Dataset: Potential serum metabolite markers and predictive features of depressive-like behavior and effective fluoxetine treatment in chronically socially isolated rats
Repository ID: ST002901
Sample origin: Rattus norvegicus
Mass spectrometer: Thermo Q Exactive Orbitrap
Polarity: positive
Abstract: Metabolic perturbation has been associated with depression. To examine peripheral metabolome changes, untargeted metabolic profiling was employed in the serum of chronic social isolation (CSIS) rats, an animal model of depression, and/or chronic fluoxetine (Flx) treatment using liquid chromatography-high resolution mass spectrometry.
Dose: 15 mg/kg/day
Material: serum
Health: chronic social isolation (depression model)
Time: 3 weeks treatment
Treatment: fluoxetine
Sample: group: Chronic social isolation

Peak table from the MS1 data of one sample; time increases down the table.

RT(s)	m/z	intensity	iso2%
1235	189.0730	6.4e4	-
1235	185.0234	4.4e4	-
1235	220.9341	4.2e4	-
1235	83.0397	3.8e4	-
1235	242.1022	3.0e4	-
1235	264.9600	2.8e4	-
1235	139.1227	2.1e4	-
1235	172.0576	2.0e4	-
1235	158.0809	2.0e4	-
1235	62.0431	2.0e4	-
1235	759.5693	1.9e4	-
1238	144.9819	8.3e5	-
1238	130.1588	6.1e5	-
1238	114.0661	5.0e5	-
1238	83.0803	4.1e4	-
1238	180.0653	3.5e4	-
1238	174.0814	2.7e4	-
1238	195.9931	2.4e4	-
1242	104.1068	1.4e6	-
1242	226.9510	1.0e5	-
1242	123.0805	4.4e4	-
1242	274.1391	3.4e4	-
1245	288.9211	2.1e4	-
1245	134.0710	2.0e4	-
1248	114.0660	5.0e5	-
1248	188.1754	6.2e4	-
1248	156.1016	2.7e4	-
1252	64.0159	9.1e5	-
1252	84.0573	4.1e5	-
1255	132.1017	7.0e5	-
1255	90.0912	6.8e5	-
1255	114.0912	3.0e5	-
1255	225.0865	1.8e5	-
1255	158.1537	3.5e4	-
1255	234.1807	3.1e4	-
1255	238.1150	3.1e4	-
1255	187.1260	2.5e4	-
1255	332.9472	2.4e4	-
1255	216.0062	2.0e4	-
1258	123.0551	7.2e5	-
